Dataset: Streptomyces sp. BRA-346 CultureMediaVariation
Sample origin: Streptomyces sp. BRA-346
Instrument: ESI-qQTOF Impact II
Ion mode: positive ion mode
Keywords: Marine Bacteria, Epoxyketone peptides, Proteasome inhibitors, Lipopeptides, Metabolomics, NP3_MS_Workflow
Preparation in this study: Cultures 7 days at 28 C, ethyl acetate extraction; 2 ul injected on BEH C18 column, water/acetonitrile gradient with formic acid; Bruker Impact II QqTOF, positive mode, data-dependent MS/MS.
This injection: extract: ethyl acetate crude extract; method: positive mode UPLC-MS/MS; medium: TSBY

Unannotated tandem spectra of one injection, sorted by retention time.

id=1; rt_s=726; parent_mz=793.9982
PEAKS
  396.2949 -- 159
  395.2898 -- 852
  381.2740 -- 1000
  351.2661 -- 110
  337.2485 -- 115
  280.2275 -- 340
  266.2105 -- 448
  252.2319 -- 265
  238.2162 -- 393
  70.0656 -- 195
END

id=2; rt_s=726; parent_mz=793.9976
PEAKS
  396.2915 -- 118
  395.2903 -- 852
  382.2771 -- 195
  381.2743 -- 1000
  337.2497 -- 229
  280.2275 -- 448
  266.2122 -- 468
  252.2320 -- 335
  238.2166 -- 346
  70.0650 -- 150
END

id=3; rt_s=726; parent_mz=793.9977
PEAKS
  396.2909 -- 153
  395.2894 -- 1000
  382.2781 -- 147
  381.2746 -- 940
  351.2631 -- 150
  280.2261 -- 568
  266.2114 -- 458
  252.2318 -- 231
  238.2154 -- 274
  70.0653 -- 249
END

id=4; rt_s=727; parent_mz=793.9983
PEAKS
  396.2939 -- 85
  395.2897 -- 889
  382.2784 -- 158
  381.2737 -- 1000
  337.2493 -- 107
  280.2264 -- 433
  266.2116 -- 440
  252.2313 -- 207
  238.2161 -- 248
  70.0655 -- 200
END

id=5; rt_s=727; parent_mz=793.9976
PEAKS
  396.2928 -- 164
  395.2896 -- 1000
  382.2779 -- 71
  381.2750 -- 825
  351.2621 -- 113
  280.2269 -- 387
  266.2110 -- 449
  252.2321 -- 261
  238.2161 -- 274
  70.0652 -- 138
END

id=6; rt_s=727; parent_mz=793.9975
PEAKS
  396.2917 -- 158
  395.2897 -- 1000
  382.2784 -- 94
  381.2742 -- 876
  337.2476 -- 115
  280.2262 -- 411
  266.2119 -- 331
  252.2314 -- 269
  238.2176 -- 191
  70.0653 -- 151
END

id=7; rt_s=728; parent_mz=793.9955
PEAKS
  396.2937 -- 132
  395.2910 -- 1000
  381.2749 -- 829
  351.2625 -- 125
  337.2514 -- 124
  280.2263 -- 566
  266.2118 -- 319
  252.2309 -- 342
  238.2168 -- 224
  70.0658 -- 154
END

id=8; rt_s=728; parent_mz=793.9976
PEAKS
  396.2934 -- 180
  395.2893 -- 1000
  382.2772 -- 97
  381.2741 -- 792
  351.2653 -- 103
  280.2271 -- 369
  266.2105 -- 286
  252.2323 -- 298
  238.2152 -- 202
  70.0657 -- 119
END

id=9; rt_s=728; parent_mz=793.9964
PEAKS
  396.2940 -- 182
  395.2890 -- 1000
  381.2736 -- 758
  351.2613 -- 112
  337.2473 -- 105
  280.2259 -- 496
  266.2115 -- 233
  252.2313 -- 356
  238.2153 -- 212
  70.0658 -- 158
END

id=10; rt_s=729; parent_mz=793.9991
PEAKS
  396.2949 -- 121
  395.2901 -- 1000
  382.2796 -- 68
  381.2746 -- 705
  351.2621 -- 112
  280.2266 -- 404
  266.2108 -- 222
  252.2338 -- 161
  238.2174 -- 141
  70.0655 -- 129
END

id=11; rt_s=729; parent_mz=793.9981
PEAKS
  396.2927 -- 93
  395.2894 -- 1000
  382.2776 -- 94
  381.2736 -- 609
  351.2631 -- 150
  280.2267 -- 419
  266.2113 -- 252
  252.2317 -- 296
  238.2160 -- 182
  70.0656 -- 175
END

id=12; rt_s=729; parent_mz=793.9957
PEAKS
  396.2901 -- 185
  395.2901 -- 1000
  382.2767 -- 72
  381.2747 -- 596
  351.2621 -- 94
  280.2267 -- 496
  266.2112 -- 242
  252.2309 -- 307
  238.2160 -- 173
  70.0655 -- 153
END

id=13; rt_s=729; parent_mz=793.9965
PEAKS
  396.2929 -- 153
  395.2901 -- 1000
  382.2774 -- 80
  381.2738 -- 491
  351.2638 -- 113
  280.2285 -- 389
  266.2115 -- 177
  252.2323 -- 279
  238.2158 -- 155
  70.0653 -- 111
END

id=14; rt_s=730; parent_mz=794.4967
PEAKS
  396.2930 -- 167
  395.2901 -- 1000
  381.2747 -- 532
  351.2635 -- 151
  337.2479 -- 58
  280.2269 -- 433
  266.2125 -- 203
  252.2327 -- 380
  238.2174 -- 143
  70.0660 -- 126
END

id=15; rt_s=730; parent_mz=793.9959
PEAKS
  409.3044 -- 111
  396.2937 -- 145
  395.2902 -- 1000
  381.2749 -- 470
  351.2658 -- 125
  280.2266 -- 532
  266.2105 -- 188
  252.2322 -- 340
  238.2161 -- 141
  70.0653 -- 131
END

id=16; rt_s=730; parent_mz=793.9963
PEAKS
  396.2930 -- 123
  395.2895 -- 1000
  382.2786 -- 47
  381.2740 -- 338
  351.2655 -- 123
  280.2269 -- 386
  266.2103 -- 183
  252.2320 -- 332
  238.2170 -- 101
  70.0652 -- 113
END

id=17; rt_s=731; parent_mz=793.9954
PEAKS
  396.2917 -- 182
  395.2891 -- 1000
  382.2817 -- 42
  381.2737 -- 373
  351.2646 -- 126
  280.2266 -- 454
  266.2097 -- 134
  252.2320 -- 258
  238.2164 -- 89
  70.0657 -- 71
END

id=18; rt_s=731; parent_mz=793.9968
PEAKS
  409.3051 -- 51
  396.2938 -- 168
  395.2900 -- 1000
  381.2759 -- 224
  351.2628 -- 95
  280.2275 -- 369
  266.2112 -- 99
  252.2327 -- 234
  238.2185 -- 69
  70.0663 -- 117
END

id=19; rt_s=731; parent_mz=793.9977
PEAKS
  396.2937 -- 196
  395.2901 -- 1000
  381.2745 -- 326
  351.2631 -- 98
  281.2301 -- 58
  280.2265 -- 449
  266.2109 -- 106
  252.2319 -- 293
  238.2163 -- 82
  70.0655 -- 128
END

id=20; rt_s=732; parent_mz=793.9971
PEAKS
  409.3048 -- 63
  396.2957 -- 148
  395.2901 -- 1000
  381.2758 -- 294
  351.2643 -- 106
  280.2268 -- 485
  266.2124 -- 111
  252.2325 -- 305
  238.2169 -- 61
  70.0658 -- 152
END

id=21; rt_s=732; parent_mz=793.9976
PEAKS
  396.2936 -- 166
  395.2896 -- 1000
  381.2739 -- 204
  351.2659 -- 124
  281.2279 -- 49
  280.2262 -- 527
  266.2113 -- 102
  252.2315 -- 240
  238.2185 -- 54
  70.0653 -- 117
END

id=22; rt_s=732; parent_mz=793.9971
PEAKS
  396.2944 -- 149
  395.2898 -- 1000
  381.2749 -- 227
  351.2638 -- 124
  281.2316 -- 70
  280.2268 -- 391
  266.2105 -- 82
  252.2322 -- 300
  152.0693 -- 50
  70.0657 -- 139
END

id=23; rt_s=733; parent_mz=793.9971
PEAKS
  396.2947 -- 182
  395.2901 -- 1000
  381.2752 -- 244
  351.2617 -- 71
  281.2324 -- 63
  280.2274 -- 454
  266.2117 -- 62
  252.2331 -- 299
  238.2173 -- 55
  70.0655 -- 77
END

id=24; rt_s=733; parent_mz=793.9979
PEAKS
  409.3077 -- 52
  396.2920 -- 162
  395.2900 -- 1000
  381.2748 -- 148
  351.2637 -- 165
  281.2314 -- 66
  280.2271 -- 475
  266.2103 -- 89
  252.2312 -- 263
  70.0650 -- 106
END

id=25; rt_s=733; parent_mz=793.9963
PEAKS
  396.2928 -- 184
  395.2901 -- 1000
  381.2740 -- 128
  351.2623 -- 104
  281.2321 -- 43
  280.2264 -- 499
  266.2117 -- 40
  252.2320 -- 264
  70.0652 -- 84
END

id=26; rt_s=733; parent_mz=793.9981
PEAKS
  396.2939 -- 169
  395.2898 -- 1000
  381.2743 -- 134
  351.2632 -- 143
  281.2296 -- 60
  280.2269 -- 567
  266.2117 -- 52
  252.2318 -- 331
  238.2161 -- 98
  70.0653 -- 114
END

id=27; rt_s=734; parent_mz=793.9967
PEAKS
  409.3042 -- 50
  396.2924 -- 172
  395.2895 -- 1000
  381.2735 -- 130
  351.2633 -- 109
  281.2288 -- 40
  280.2264 -- 447
  266.2107 -- 52
  252.2318 -- 266
  70.0655 -- 71
END

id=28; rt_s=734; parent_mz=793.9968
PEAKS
  409.3055 -- 50
  396.2918 -- 201
  395.2897 -- 1000
  381.2755 -- 100
  351.2649 -- 113
  281.2326 -- 39
  280.2267 -- 550
  266.2121 -- 63
  252.2317 -- 290
  70.0658 -- 120
END

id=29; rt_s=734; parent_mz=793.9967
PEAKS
  409.3058 -- 40
  396.2930 -- 159
  395.2899 -- 1000
  381.2719 -- 96
  351.2637 -- 147
  281.2324 -- 40
  280.2269 -- 544
  266.2093 -- 53
  252.2318 -- 260
  70.0653 -- 110
END

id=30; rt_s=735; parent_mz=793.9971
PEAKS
  409.3055 -- 41
  396.2936 -- 146
  395.2904 -- 1000
  381.2757 -- 87
  351.2643 -- 89
  281.2296 -- 34
  280.2277 -- 505
  266.2113 -- 63
  252.2318 -- 297
  70.0657 -- 78
END

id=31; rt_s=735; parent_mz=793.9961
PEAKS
  396.2946 -- 167
  395.2901 -- 1000
  381.2752 -- 105
  351.2649 -- 118
  281.2334 -- 31
  280.2274 -- 425
  266.2114 -- 46
  253.2321 -- 40
  252.2306 -- 304
  70.0660 -- 100
END

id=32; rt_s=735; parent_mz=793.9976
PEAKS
  409.3038 -- 36
  396.2942 -- 176
  395.2908 -- 1000
  381.2753 -- 117
  351.2647 -- 121
  281.2289 -- 42
  280.2275 -- 434
  266.2154 -- 38
  252.2324 -- 271
  70.0660 -- 85
END

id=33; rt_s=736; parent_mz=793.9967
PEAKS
  409.3089 -- 42
  396.2926 -- 191
  395.2899 -- 1000
  381.2731 -- 122
  351.2645 -- 152
  280.2275 -- 458
  253.2350 -- 37
  252.2324 -- 294
  152.0708 -- 36
  70.0656 -- 133
END

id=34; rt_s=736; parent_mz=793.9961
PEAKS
  409.3029 -- 39
  396.2931 -- 173
  395.2898 -- 1000
  381.2731 -- 61
  351.2621 -- 110
  281.2308 -- 44
  280.2267 -- 426
  252.2322 -- 292
  70.0656 -- 80
END

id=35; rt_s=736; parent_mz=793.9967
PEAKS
  409.3054 -- 35
  396.2928 -- 151
  395.2902 -- 1000
  381.2746 -- 92
  351.2656 -- 107
  281.2302 -- 57
  280.2259 -- 511
  266.2112 -- 36
  252.2321 -- 312
  70.0667 -- 117
END

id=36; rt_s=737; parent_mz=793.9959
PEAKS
  409.3049 -- 34
  396.2925 -- 213
  395.2899 -- 1000
  381.2737 -- 89
  351.2639 -- 139
  281.2307 -- 67
  280.2273 -- 439
  266.2098 -- 41
  252.2327 -- 310
  70.0650 -- 89
END

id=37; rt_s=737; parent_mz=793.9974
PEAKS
  409.3035 -- 39
  396.2927 -- 183
  395.2899 -- 1000
  381.2744 -- 111
  351.2637 -- 102
  281.2289 -- 54
  280.2268 -- 406
  266.2127 -- 36
  252.2323 -- 258
  70.0656 -- 93
END

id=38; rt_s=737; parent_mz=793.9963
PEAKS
  409.3072 -- 44
  396.2935 -- 180
  395.2896 -- 1000
  381.2740 -- 88
  351.2640 -- 145
  281.2292 -- 49
  280.2270 -- 438
  253.2338 -- 32
  252.2324 -- 305
  70.0648 -- 62
END

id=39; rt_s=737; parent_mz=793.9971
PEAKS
  396.2951 -- 196
  395.2904 -- 1000
  381.2741 -- 102
  351.2661 -- 151
  280.2274 -- 503
  266.2103 -- 43
  252.2331 -- 317
  152.0714 -- 46
  70.0652 -- 102
END

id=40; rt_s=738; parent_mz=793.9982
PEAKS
  488.2778 -- 40
  409.3068 -- 41
  396.2952 -- 176
  395.2902 -- 1000
  381.2748 -- 70
  351.2648 -- 118
  281.2292 -- 65
  280.2280 -- 399
  252.2331 -- 285
  70.0660 -- 78
END

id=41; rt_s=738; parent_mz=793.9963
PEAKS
  396.2944 -- 146
  395.2905 -- 1000
  381.2748 -- 71
  351.2634 -- 142
  281.2296 -- 35
  280.2270 -- 420
  252.2323 -- 221
  152.0704 -- 41
  70.0652 -- 80
END

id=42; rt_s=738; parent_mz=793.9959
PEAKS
  396.2927 -- 177
  395.2903 -- 1000
  381.2746 -- 88
  351.2651 -- 102
  281.2313 -- 40
  280.2274 -- 477
  266.2137 -- 33
  252.2315 -- 273
  238.2158 -- 33
  70.0657 -- 74
END

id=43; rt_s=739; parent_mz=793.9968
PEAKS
  396.2926 -- 165
  395.2899 -- 1000
  381.2735 -- 81
  351.2646 -- 144
  281.2303 -- 35
  280.2262 -- 396
  266.2099 -- 45
  253.2347 -- 65
  252.2319 -- 278
  70.0656 -- 74
END

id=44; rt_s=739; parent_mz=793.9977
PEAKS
  396.2937 -- 159
  395.2903 -- 1000
  381.2763 -- 111
  351.2640 -- 162
  281.2291 -- 80
  280.2270 -- 504
  266.2108 -- 69
  252.2316 -- 301
  238.2184 -- 38
  70.0653 -- 103
END

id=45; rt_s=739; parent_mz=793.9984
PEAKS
  409.3045 -- 34
  396.2928 -- 157
  395.2905 -- 1000
  381.2763 -- 92
  351.2639 -- 119
  281.2292 -- 47
  280.2265 -- 410
  253.2318 -- 32
  252.2318 -- 261
  70.0658 -- 75
END

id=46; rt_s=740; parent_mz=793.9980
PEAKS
  409.3048 -- 33
  396.2929 -- 147
  395.2900 -- 1000
  381.2746 -- 74
  351.2647 -- 85
  280.2277 -- 416
  266.2100 -- 32
  252.2313 -- 269
  152.0719 -- 41
  70.0654 -- 84
END

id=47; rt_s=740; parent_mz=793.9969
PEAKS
  409.3042 -- 33
  396.2933 -- 182
  395.2896 -- 1000
  381.2733 -- 72
  351.2624 -- 124
  281.2318 -- 41
  280.2272 -- 468
  252.2320 -- 269
  152.0709 -- 34
  70.0653 -- 66
END

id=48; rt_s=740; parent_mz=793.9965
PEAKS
  396.2942 -- 214
  395.2901 -- 1000
  381.2741 -- 112
  351.2636 -- 166
  281.2327 -- 56
  280.2276 -- 451
  252.2322 -- 324
  70.0657 -- 83
END

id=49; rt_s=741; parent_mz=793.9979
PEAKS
  409.3045 -- 39
  396.2934 -- 167
  395.2903 -- 1000
  381.2744 -- 99
  351.2644 -- 149
  281.2303 -- 64
  280.2267 -- 397
  252.2319 -- 266
  70.0655 -- 76
END

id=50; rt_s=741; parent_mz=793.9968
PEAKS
  396.2921 -- 180
  395.2893 -- 1000
  381.2772 -- 76
  351.2642 -- 147
  280.2268 -- 423
  252.2318 -- 253
  70.0654 -- 110
END

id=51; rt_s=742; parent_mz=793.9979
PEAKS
  396.2945 -- 159
  395.2902 -- 1000
  381.2742 -- 59
  351.2665 -- 118
  281.2310 -- 41
  280.2271 -- 408
  266.2119 -- 36
  252.2323 -- 321
  152.0722 -- 38
  70.0654 -- 82
END

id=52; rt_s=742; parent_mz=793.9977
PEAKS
  409.3040 -- 41
  396.2923 -- 166
  395.2907 -- 1000
  381.2735 -- 70
  351.2646 -- 173
  280.2267 -- 461
  266.2124 -- 37
  252.2323 -- 317
  70.0659 -- 91
END

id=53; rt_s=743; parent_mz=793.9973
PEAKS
  396.2943 -- 139
  395.2903 -- 1000
  381.2755 -- 52
  351.2645 -- 135
  281.2292 -- 60
  280.2271 -- 529
  253.2344 -- 43
  252.2325 -- 305
  238.2162 -- 33
  70.0656 -- 107
END

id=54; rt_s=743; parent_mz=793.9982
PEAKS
  396.2913 -- 170
  395.2896 -- 1000
  381.2758 -- 35
  351.2644 -- 156
  281.2295 -- 61
  280.2273 -- 512
  266.2106 -- 39
  253.2350 -- 37
  252.2315 -- 298
  70.0655 -- 109
END

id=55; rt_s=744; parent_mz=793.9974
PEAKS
  409.3061 -- 37
  396.2938 -- 141
  395.2903 -- 1000
  381.2807 -- 41
  351.2644 -- 161
  281.2314 -- 40
  280.2274 -- 491
  266.2115 -- 34
  252.2318 -- 302
  70.0660 -- 103
END

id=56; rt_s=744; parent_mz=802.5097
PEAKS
  793.9955 -- 49
  409.3043 -- 190
  396.2950 -- 197
  395.2908 -- 1000
  351.2641 -- 121
  294.2450 -- 79
  281.2284 -- 57
  280.2273 -- 576
  252.2320 -- 347
  70.0658 -- 110
END

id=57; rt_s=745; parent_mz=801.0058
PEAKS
  409.3065 -- 193
  396.2941 -- 167
  395.2905 -- 1000
  351.2643 -- 135
  294.2447 -- 70
  281.2291 -- 51
  280.2280 -- 476
  253.2347 -- 49
  252.2325 -- 317
  70.0660 -- 88
END

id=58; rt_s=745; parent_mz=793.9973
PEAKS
  396.2943 -- 173
  395.2899 -- 1000
  351.2641 -- 133
  281.2339 -- 50
  280.2268 -- 450
  252.2323 -- 304
  70.0657 -- 101
END

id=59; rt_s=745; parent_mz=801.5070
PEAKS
  793.9972 -- 55
  409.3076 -- 199
  396.2941 -- 164
  395.2908 -- 1000
  351.2653 -- 152
  294.2427 -- 68
  281.2321 -- 84
  280.2272 -- 555
  252.2332 -- 312
  70.0657 -- 108
END

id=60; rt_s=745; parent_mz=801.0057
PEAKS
  793.9970 -- 63
  409.3072 -- 172
  396.2948 -- 160
  395.2910 -- 1000
  351.2659 -- 149
  294.2444 -- 67
  281.2314 -- 70
  280.2273 -- 535
  252.2326 -- 315
  70.0658 -- 82
END
